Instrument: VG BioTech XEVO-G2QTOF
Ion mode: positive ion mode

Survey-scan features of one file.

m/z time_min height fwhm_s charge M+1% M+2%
231.051 3.76 1.4e3 4 - - -
345.116 3.77 1.4e3 2 - - -
340.161 3.77 9.9e2 3 - - -
128.951 3.87 1.0e3 12 - - -
130.967 3.96 1.5e3 59 - - -
182.082 3.97 2.3e3 2 - - -
164.071 3.98 1.0e3 3 1 17 -
207.138 3.98 8.5e2 0 - - -
207.140 3.99 8.7e2 1 - - -
110.021 3.99 1.5e3 24 - - -
182.986 3.99 8.4e2 7 - - -
182.082 4.04 1.4e3 3 - - -
207.139 4.05 1.4e3 3 1 15 -
219.103 4.06 1.5e3 2 - - -
147.045 4.10 3.0e3 3 - - -
110.021 4.11 1.6e3 9 - - -
182.191 4.14 9.1e2 2 - - -
355.118 4.16 2.2e3 3 1 24 -
186.957 4.22 1.9e3 19 - - -
209.155 4.22 1.2e3 2 - - -
325.109 4.23 1.5e3 3 1 23 -
573.273 4.24 9.8e3 3 1 35 10
229.977 4.25 1.1e3 1 - - -
350.010 4.25 1.0e3 4 - - -
1075.173 4.25 1.2e3 2 - - -
175.040 4.25 8.6e3 3 1 17 -
1075.161 4.25 1.6e3 3 - - -
116.071 4.25 8.3e2 4 - - -
735.086 4.26 1.5e3 2 - - -
386.147 4.26 9.7e2 2 - - -
207.066 4.26 1.2e5 3 1 13 2
340.080 4.26 1.1e4 4 1 33 -
147.045 4.26 1.2e3 2 - - -
392.043 4.26 1.2e3 3 1 22 -
225.077 4.26 6.5e3 3 1 15 -
323.078 4.26 2.1e3 2 - - -
363.070 4.26 2.1e3 3 - - -
513.105 4.26 1.5e3 4 - - -
379.043 4.27 1.3e3 4 - - -
649.129 4.27 1.3e3 3 - - -
383.113 4.27 1.7e3 3 - - -
229.975 4.27 1.1e3 3 - - -
679.153 4.27 1.4e3 3 1 34 -
703.145 4.27 9.9e2 1 - - -
647.126 4.27 1.2e4 5 - - -
517.136 4.27 2.6e3 2 - - -
648.130 4.28 4.3e3 4 - - -
331.119 4.28 1.5e3 4 - - -
649.133 4.29 1.2e3 4 - - -
177.055 4.29 1.2e3 2 - - -
212.093 4.30 4.1e3 3 - - -
366.174 4.30 2.6e3 2 1 16 -
365.172 4.31 1.2e4 3 1 23 3
166.088 4.31 1.1e3 2 - - -
339.072 4.32 1.5e3 7 - - -
435.026 4.33 1.6e3 3 - - -
436.032 4.33 1.2e3 3 - - -
735.079 4.33 1.0e3 1 1 31 -
358.114 4.33 2.0e3 3 1 19 -
363.070 4.33 1.8e3 2 1 16 -
325.056 4.34 2.6e3 7 - - -
395.007 4.34 9.2e2 3 - - -
363.072 4.35 1.3e3 1 - - -
793.295 4.39 1.2e3 2 1 56 16
128.952 4.42 9.2e2 12 - - -
110.020 4.43 1.4e3 2 - - -
128.951 4.43 8.5e2 1 1 11 -
183.085 4.45 1.5e3 2 - - -
164.071 4.46 5.5e3 2 - - -
335.161 4.46 3.1e3 2 1 32 -
669.311 4.46 1.2e3 1 - - -
303.135 4.46 8.7e2 2 1 29 -
182.082 4.46 1.4e4 3 - - -
669.317 4.47 1.0e3 1 - - -
207.139 4.48 1.2e3 3 - - -
635.274 4.48 1.2e3 2 - - -
512.204 4.49 1.6e3 2 - - -
647.127 4.61 9.7e2 2 1 37 -
209.155 4.62 8.6e2 2 - - -
182.986 4.65 9.2e2 9 - - -
575.175 4.67 8.3e2 3 - - -
183.085 4.78 1.1e3 2 - - -
182.082 4.79 8.2e3 2 - - -
335.161 4.79 3.8e3 2 - - -
164.072 4.79 3.7e3 2 - - -
615.247 4.83 1.3e3 3 1 32 -
615.255 4.83 1.1e3 1 - - -
603.284 4.85 4.7e3 3 - - -
341.151 4.85 9.7e2 2 - - -
604.287 4.86 2.0e3 2 - - -
617.262 4.91 1.5e3 1 1 25 -
242.120 4.91 1.2e3 3 - - -
526.220 4.91 6.0e3 3 1 33 8
482.230 4.91 2.5e3 2 1 34 -
665.285 4.91 9.1e2 3 - - -
649.288 4.91 8.7e3 2 1 43 -
241.619 4.92 3.6e3 2 1 8 -
124.077 4.92 1.1e3 3 - - -
254.609 4.92 1.0e3 2 - - -
209.155 4.95 1.3e3 3 1 16 -
141.960 5.02 1.0e3 3 - - -
191.144 5.03 2.1e3 3 1 20 -
439.199 5.03 8.8e2 3 - - -
328.097 5.10 9.7e2 1 - - -
573.273 5.11 2.7e3 3 1 36 -
619.279 5.11 1.8e4 3 1 44 11
575.289 5.11 2.0e3 2 1 47 -
601.269 5.11 1.4e3 2 - - -
574.282 5.11 9.2e2 1 - - -
635.273 5.12 1.3e3 3 - - -
315.107 5.12 8.5e2 2 1 23 -
575.283 5.13 1.3e3 1 - - -
342.265 5.16 1.2e3 2 - - -
325.108 5.17 1.9e3 2 1 27 -
355.118 5.17 1.2e3 2 - - -
337.108 5.19 8.4e2 3 - - -
182.986 5.23 9.9e2 15 - - -
110.021 5.24 1.9e3 29 - - -
89.507 5.31 8.6e2 7 - - -
191.144 5.35 1.3e3 3 - - -
141.959 5.41 9.8e2 29 - - -
543.209 5.43 8.8e2 3 - - -
179.108 5.46 1.8e3 3 - - -
525.193 5.47 1.0e3 1 - - -
163.113 5.47 8.9e2 2 1 16 -
161.097 5.47 1.9e3 3 - - -
133.102 5.47 9.0e2 3 - - -
191.144 5.48 2.7e3 3 1 23 -
543.210 5.48 1.1e3 4 - - -
525.199 5.49 1.4e3 2 1 19 -
128.952 5.64 1.0e3 20 - - -
182.986 5.81 9.5e2 20 - - -
615.242 5.83 8.8e2 1 - - -
615.245 5.84 1.3e3 3 - - -
158.962 5.94 5.2e3 215 - - -
141.959 6.08 1.1e3 7 - - -
182.986 6.10 9.5e2 29 - - -
130.967 6.14 1.6e3 63 - - -
89.507 6.15 9.7e2 2 - - -
128.952 6.16 1.1e3 19 - - -
184.986 6.26 9.0e2 3 - - -
182.986 6.45 1.0e3 13 - - -
90.507 6.59 8.4e2 2 - - -
90.507 6.79 8.5e2 3 - - -
184.986 6.93 8.6e2 2 - - -
186.957 6.97 2.1e3 133 1 15 -
228.197 7.07 1.1e3 5 - - -
182.988 7.07 8.5e2 2 - - -
169.979 7.12 8.5e2 5 - - -
182.986 7.13 1.0e3 15 1 10 -
128.952 7.17 1.2e3 6 - - -
89.507 7.41 1.1e3 1 - - -
141.959 7.42 9.7e2 6 - - -
228.270 7.44 1.1e3 4 - - -
184.986 7.52 1.0e3 11 - - -
139.989 7.56 9.1e2 6 - - -
90.507 7.65 1.0e3 5 - - -
184.987 7.69 1.0e3 7 - - -
149.024 7.72 4.4e3 5 - - -
245.081 7.73 9.8e2 5 1 25 -
110.021 7.74 3.0e3 196 - - -
177.056 7.74 3.7e3 6 1 13 -
111.523 7.76 1.1e3 3 - - -
112.520 7.83 8.9e2 1 - - -
90.507 7.86 1.2e3 3 - - -
184.987 7.86 1.3e3 15 - - -
141.960 7.87 8.3e2 8 - - -
89.507 7.94 8.9e2 4 - - -
90.507 7.96 1.2e3 7 - - -
111.524 7.99 8.7e2 0 - - -
90.509 8.00 8.7e2 1 - - -
111.523 8.00 1.2e3 2 - - -
89.508 8.12 9.0e2 4 - - -
139.989 8.17 1.1e3 10 - - -
90.504 8.25 9.8e2 1 - - -
89.507 8.44 9.3e2 2 - - -
113.017 8.49 9.5e2 3 - - -
112.520 8.53 9.0e2 4 - - -
186.957 8.76 1.1e3 10 - - -
90.507 8.77 1.5e3 8 - - -
113.018 8.77 9.6e2 4 - - -
112.519 8.78 8.4e2 1 - - -
518.326 8.95 1.1e3 5 - - -
112.519 9.03 9.0e2 4 - - -
113.017 9.22 9.5e2 3 - - -
186.958 9.37 9.1e2 5 - - -
200.202 9.40 2.8e3 4 1 16 -
110.021 9.41 1.9e3 33 - - -
90.507 9.41 1.3e3 1 - - -
91.505 9.51 8.6e2 2 - - -
90.505 9.55 1.4e3 1 - - -
90.507 9.59 1.8e3 6 - - -
520.339 9.60 1.3e3 4 - - -
91.505 9.68 8.6e2 3 - - -
112.520 9.70 9.6e2 3 - - -
112.520 9.94 1.0e3 11 - - -
91.504 10.03 1.0e3 8 - - -
454.294 10.10 2.0e3 3 1 28 -
91.506 10.12 9.9e2 2 - - -
496.340 10.12 3.6e3 3 1 33 -
111.045 10.22 8.6e2 2 - - -
185.119 10.22 9.0e2 2 - - -
129.056 10.22 1.7e3 2 1 8 -
281.173 10.22 1.6e3 2 - - -
259.192 10.22 1.4e3 3 1 18 -
223.989 10.23 1.1e3 7 - - -
91.504 10.26 1.0e3 3 - - -
158.963 10.29 9.4e2 1 - - -
186.982 10.33 1.1e3 17 - - -
149.024 10.41 4.4e3 3 - - -
139.989 10.50 2.1e3 53 - - -
140.996 10.54 1.0e3 11 - - -
91.505 10.55 1.1e3 3 - - -
284.912 10.56 8.7e2 4 - - -
186.982 10.59 1.2e3 21 - - -
184.986 10.61 2.8e3 46 - - -
141.984 10.61 1.1e3 12 - - -
90.507 10.61 2.6e3 22 - - -
111.021 10.62 1.7e4 99 - - -
284.912 10.62 9.6e2 5 - - -
112.019 10.62 6.9e3 92 - - -
113.018 10.63 1.3e3 29 - - -
112.520 10.64 1.4e3 4 - - -
111.522 10.65 2.3e3 45 - - -
91.504 10.65 1.2e3 4 - - -
90.507 10.75 1.8e3 2 - - -
353.270 10.85 3.6e3 2 1 29 -
261.223 10.85 1.4e3 1 1 25 -
639.281 10.89 1.4e3 2 1 41 -
639.290 10.90 8.7e2 1 - - -
199.172 10.90 1.4e3 3 - - -
111.118 10.90 1.4e3 3 1 10 -
403.233 10.90 1.0e3 3 1 20 -
856.544 10.90 2.5e3 2 1 47 10
627.427 10.90 9.3e2 1 - - -
149.024 10.93 3.0e3 8 - - -
655.278 10.93 2.5e3 3 - - -
282.281 10.93 8.8e2 5 - - -
656.281 10.94 9.5e2 3 - - -
599.412 10.94 8.9e2 4 - - -
607.258 10.94 1.6e3 2 1 46 -
338.342 10.96 1.7e3 8 - - -
170.097 10.96 1.2e3 4 - - -
336.327 10.96 1.2e3 2 1 28 -
114.092 10.97 8.9e2 7 - - -
207.160 10.97 1.2e3 11 - - -
171.150 10.97 1.9e3 11 - - -
149.932 10.98 8.8e2 6 - - -
170.097 10.98 1.3e3 6 - - -
279.095 10.98 1.0e3 6 - - -
280.264 10.98 9.6e3 2 1 22 -
263.238 10.98 4.7e3 2 1 19 -
245.227 10.98 1.9e3 1 1 27 -
556.442 10.98 1.6e3 1 - - -
512.416 10.98 1.9e3 2 1 36 -
435.290 10.99 1.6e3 2 1 44 -
540.447 10.99 1.1e3 2 - - -
570.460 10.99 1.1e3 2 - - -
113.109 10.99 8.4e2 5 - - -
181.123 10.99 5.9e3 2 1 18 -
599.410 10.99 4.4e3 2 - - -
163.112 10.99 1.6e3 2 1 21 -
187.127 10.99 9.3e2 4 - - -
468.389 11.00 2.7e3 1 1 27 -
496.420 11.00 2.0e3 2 - - -
451.364 11.00 1.3e3 2 - - -
139.124 11.00 9.2e2 4 - - -
452.395 11.00 3.2e3 2 1 27 -
407.337 11.00 2.2e3 1 1 33 -
101.072 11.00 2.0e3 13 - - -
363.311 11.01 3.7e3 2 1 24 -
408.369 11.01 2.4e3 2 1 24 -
364.343 11.01 9.6e2 2 - - -
319.285 11.01 2.3e3 2 - - -
424.364 11.01 2.0e3 2 1 25 -
570.467 11.01 9.7e2 1 - - -
99.093 11.02 1.4e3 8 - - -
333.301 11.02 8.8e2 2 - - -
658.511 11.03 8.7e2 2 - - -
570.458 11.04 1.7e3 4 - - -
614.485 11.04 1.1e3 3 1 39 -
163.112 11.04 1.5e3 2 - - -
381.243 11.04 2.7e3 4 - - -
315.195 11.04 1.2e3 3 - - -
661.410 11.04 9.6e2 1 - - -
352.321 11.04 9.1e2 2 - - -
616.410 11.05 3.3e3 2 - - -
144.983 11.05 2.8e3 17 - - -
617.418 11.05 2.7e3 1 - - -
618.429 11.05 1.0e3 1 - - -
599.410 11.05 1.0e4 2 1 43 10
615.405 11.05 4.7e3 3 - - -
554.463 11.05 1.1e3 4 - - -
597.394 11.05 8.7e2 1 - - -
633.415 11.05 8.5e2 1 - - -
662.410 11.05 1.1e3 1 1 48 17
526.432 11.05 2.1e3 4 - - -
662.419 11.05 9.6e2 2 1 40 20
466.411 11.06 2.9e3 3 1 28 -
167.107 11.06 8.4e2 1 - - -
465.380 11.06 1.0e3 3 - - -
510.437 11.06 2.5e3 3 1 32 -
377.327 11.06 1.8e3 4 - - -
438.380 11.06 1.6e3 4 1 36 -
333.299 11.06 8.5e2 2 1 30 -
422.384 11.07 2.3e3 4 1 23 -
421.354 11.07 1.5e3 4 - - -
655.277 11.07 1.1e3 2 - - -
482.406 11.07 2.5e3 4 - - -
661.416 11.07 8.8e2 3 - - -
570.458 11.10 1.1e3 2 - - -
279.095 11.11 9.0e2 2 - - -
146.981 11.12 1.3e3 17 - - -
466.411 11.13 2.4e3 3 - - -
377.327 11.14 1.2e3 3 - - -
599.408 11.18 1.5e3 1 1 38 9
1241.532 11.19 8.6e3 2 1 78 -
381.244 11.19 1.0e3 3 - - -
669.256 11.19 8.4e2 2 1 47 27
621.271 11.19 3.8e4 3 1 43 11
256.264 11.19 2.6e3 1 - - -
620.264 11.20 2.6e3 6 - - -
270.280 11.21 3.7e3 2 1 17 -
282.279 11.23 2.3e4 2 1 23 3
265.255 11.23 1.5e3 1 1 24 -
593.277 11.27 4.1e3 2 1 43 9
381.242 11.27 9.3e2 1 1 14 -
599.412 11.27 1.5e3 2 - - -
592.271 11.28 1.3e3 1 - - -
669.294 11.32 8.7e2 2 1 37 -
600.414 11.35 9.2e2 2 - - -
381.242 11.35 8.7e2 2 - - -
599.407 11.36 2.0e3 2 - - -
384.347 11.40 2.7e3 3 - - -
338.341 11.40 9.2e3 4 1 28 4
599.409 11.45 2.0e3 3 1 40 -
381.243 11.45 8.6e2 3 1 38 -
273.167 11.47 9.1e2 7 - - -
229.142 11.47 9.9e2 5 - - -
608.240 11.52 1.6e3 1 - - -
651.282 11.52 2.5e3 3 - - -
638.272 11.52 8.5e2 2 - - -
623.283 11.52 1.6e3 2 - - -
621.273 11.52 9.3e2 3 - - -
655.277 11.52 3.5e3 2 1 46 14
1216.578 11.52 1.9e3 2 - - -
607.291 11.53 1.2e5 2 1 41 11
652.287 11.53 1.3e3 2 - - -
1212.569 11.53 1.2e3 3 - - -
1213.572 11.53 1.4e4 2 1 78 36
622.279 11.53 2.5e3 2 - - -
606.284 11.53 7.3e3 9 - - -
639.281 11.53 3.1e3 2 1 31 9
610.311 11.53 1.6e3 1 - - -
310.311 11.59 2.7e3 2 1 23 -
284.295 11.61 2.6e3 1 1 24 -
149.024 11.67 5.3e3 2 - - -
279.160 11.67 1.4e3 2 1 28 -
391.284 11.68 8.5e3 2 1 32 -
413.267 11.68 2.1e3 2 - - -
167.035 11.68 1.8e3 3 - - -
429.242 11.68 1.4e3 2 - - -
101.072 11.71 1.3e3 12 - - -
393.297 11.71 9.3e2 1 1 18 -
371.316 11.72 1.5e3 2 1 28 -
229.142 11.72 1.3e3 10 - - -
393.296 11.72 1.1e3 2 - - -
273.169 11.73 1.1e3 14 - - -
785.463 11.77 1.5e3 2 - - -
769.489 11.77 1.3e3 1 1 50 17
738.483 11.77 9.6e2 2 - - -
764.534 11.77 2.8e3 2 1 48 36
793.568 11.77 1.1e3 2 1 37 -
585.453 11.78 4.2e3 2 1 39 12
792.565 11.78 2.1e3 2 - - -
834.579 11.78 1.1e3 2 - - -
273.167 11.84 1.1e3 3 - - -
279.095 11.86 8.5e2 5 - - -
606.286 11.90 8.8e2 2 - - -
419.316 12.02 9.0e2 7 - - -
229.142 12.04 1.5e3 16 1 9 -
273.166 12.05 1.0e3 2 - - -
338.342 12.08 2.4e4 2 1 28 -
228.197 12.08 1.8e3 2 1 22 -
321.316 12.08 1.0e3 1 - - -
101.072 12.08 1.1e3 6 1 12 -
279.094 12.12 9.1e2 2 - - -
273.167 12.12 1.2e3 3 1 18 -
273.168 12.18 1.1e3 5 - - -
229.142 12.35 1.4e3 21 - - -
273.171 12.44 1.3e3 1 - - -
101.072 12.48 1.0e3 8 - - -
273.169 12.49 1.4e3 21 - - -
102.129 12.58 1.0e4 4 1 9 -
146.981 12.59 1.0e4 4 1 6 -
105.955 12.59 1.4e3 4 1 6 -
103.957 12.59 3.1e3 4 - - -
232.016 12.59 1.7e3 4 - - -
144.983 12.59 2.1e4 4 1 6 -
234.013 12.60 9.1e2 4 - - -
